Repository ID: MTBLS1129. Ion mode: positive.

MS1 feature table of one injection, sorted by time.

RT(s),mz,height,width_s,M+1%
254,631.119,1.3e4,2,-
254,733.950,1.3e4,2,-
254,631.393,1.3e4,2,-
254,638.536,1.3e4,2,-
254,726.277,1.2e4,2,112
254,733.784,1.1e4,2,75
254,632.820,8.0e3,1,-
254,733.295,7.9e3,2,-
254,740.461,7.2e3,1,-
254,639.387,7.2e3,2,-
254,637.829,1.7e4,2,-
254,637.973,1.6e4,2,-
254,638.675,1.0e4,2,-
254,644.113,1.0e4,2,-
254,638.253,7.9e3,2,-
254,643.976,6.9e3,1,-
254,643.693,6.8e3,1,-
254,643.549,6.7e3,1,-
254,650.404,6.7e3,2,-
254,650.835,5.4e3,1,-
255,382.157,9.7e3,2,-
256,851.786,1.3e4,2,-
256,786.418,7.6e3,3,-
257,479.142,2.6e4,3,20
257,760.588,9.6e3,3,42
257,786.345,7.0e3,5,-
258,398.341,1.6e4,2,26
258,202.216,1.1e4,2,-
258,290.074,7.8e3,4,-
258,272.936,6.1e3,4,-
259,353.227,6.8e3,3,-
259,261.110,3.4e4,3,13
261,199.183,1.7e4,2,10
261,262.236,1.2e4,2,-
261,272.933,6.3e3,3,-
263,412.286,4.5e4,2,25
263,430.295,3.3e4,2,27
263,252.636,2.1e4,2,30
263,504.262,1.5e4,2,-
263,488.295,1.2e4,2,28
264,279.092,8.0e3,8,-
264,246.151,5.8e3,3,-
265,246.154,6.7e3,2,-
265,310.966,5.4e3,2,-
268,272.936,6.7e3,2,-
271,298.045,4.1e4,1,-
271,316.055,1.4e4,2,-
271,198.940,1.4e4,5,-
271,188.920,1.2e4,1,-
271,231.908,9.8e3,31,-
271,273.955,7.9e3,1,-
271,280.095,6.5e3,3,-
271,272.933,7.3e3,6,-
274,557.217,1.5e4,2,25
277,272.936,7.6e3,6,-
278,250.177,6.1e3,7,-
278,367.136,5.9e3,3,-
279,128.951,1.3e4,108,-
280,143.996,2.6e4,106,-
280,279.092,1.1e4,58,18
281,112.978,1.3e4,108,-
282,271.188,8.9e3,3,-
283,225.195,4.7e4,3,-
284,467.469,5.8e3,3,-
284,292.153,1.9e4,3,15
285,165.046,6.3e3,106,-
286,156.041,9.2e3,124,16
286,236.999,5.4e3,17,-
288,272.933,7.6e3,9,-
290,355.263,4.8e4,2,20
290,373.273,1.4e4,2,23
290,353.157,9.4e3,2,-
290,244.638,5.6e3,3,-
290,224.124,5.9e3,2,-
291,309.131,2.2e4,3,15
291,160.986,7.4e3,106,-
292,365.276,6.5e3,2,-
293,128.019,9.3e3,123,-
294,299.183,2.7e4,2,14
294,414.299,3.4e4,2,27
295,272.936,8.0e3,8,-
295,130.966,2.6e4,107,-
297,97.991,4.1e4,107,-
297,239.966,8.1e3,49,-
297,231.910,6.1e3,3,-
298,614.181,5.5e3,3,37
299,288.291,1.2e4,3,19
299,385.307,5.8e3,2,-
299,245.077,5.8e3,3,-
301,298.044,3.6e4,2,-
301,362.890,2.6e4,2,-
301,188.919,1.4e4,1,-
301,318.877,1.1e4,2,-
301,231.908,8.5e3,6,-
301,280.097,7.6e3,1,-
301,273.955,6.6e3,9,-
301,414.299,3.5e4,2,24
301,110.008,1.6e4,105,-
301,488.267,6.4e3,3,-
301,255.945,1.4e4,58,-
